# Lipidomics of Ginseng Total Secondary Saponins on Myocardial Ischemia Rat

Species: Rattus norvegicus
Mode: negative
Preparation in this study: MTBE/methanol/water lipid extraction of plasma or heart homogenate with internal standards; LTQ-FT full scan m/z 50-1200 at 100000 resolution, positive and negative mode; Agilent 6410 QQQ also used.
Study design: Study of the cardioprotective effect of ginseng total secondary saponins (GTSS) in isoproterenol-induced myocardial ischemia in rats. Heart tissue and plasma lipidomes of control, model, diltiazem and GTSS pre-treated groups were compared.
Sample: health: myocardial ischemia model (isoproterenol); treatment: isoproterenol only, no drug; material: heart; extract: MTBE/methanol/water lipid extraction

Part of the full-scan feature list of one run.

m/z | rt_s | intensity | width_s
832.610 | 951 | 1.8e3 | 22
856.597 | 951 | 1.1e3 | 5
927.768 | 954 | 4.9e3 | 9
918.742 | 954 | 2.3e3 | 8
1185.739 | 954 | 2.0e3 | 22
923.507 | 958 | 1.7e3 | 45
885.468 | 963 | 2.0e3 | 11
677.497 | 965 | 1.7e3 | 23
600.390 | 973 | 3.1e3 | 10
832.776 | 973 | 1.6e3 | 4
725.509 | 974 | 2.0e3 | 24
803.563 | 974 | 1.2e3 | 14
853.577 | 977 | 1.1e4 | 15
805.409 | 977 | 3.6e3 | 8
939.643 | 977 | 3.5e3 | 9
778.560 | 979 | 1.5e3 | 12
791.489 | 980 | 2.3e3 | 21
898.580 | 981 | 1.6e3 | 4
885.467 | 985 | 1.7e3 | 25
864.489 | 988 | 1.6e3 | 30
903.767 | 989 | 2.6e3 | 8
929.784 | 990 | 3.3e3 | 8
946.773 | 990 | 1.6e3 | 8
885.553 | 991 | 1.3e3 | 7
804.577 | 992 | 2.1e3 | 24
834.527 | 993 | 2.1e3 | 10
922.584 | 994 | 1.3e3 | 7
829.559 | 1001 | 3.0e3 | 23
790.540 | 1003 | 1.5e3 | 9
805.410 | 1012 | 5.2e3 | 13
827.562 | 1013 | 9.5e3 | 23
905.577 | 1013 | 1.5e3 | 9
828.555 | 1015 | 6.2e3 | 21
939.643 | 1015 | 3.7e3 | 25
853.578 | 1016 | 1.2e4 | 22
930.852 | 1016 | 3.2e3 | 5
725.510 | 1016 | 1.7e3 | 15
741.496 | 1017 | 7.7e3 | 19
828.569 | 1017 | 1.4e3 | 11
762.514 | 1018 | 1.7e3 | 7
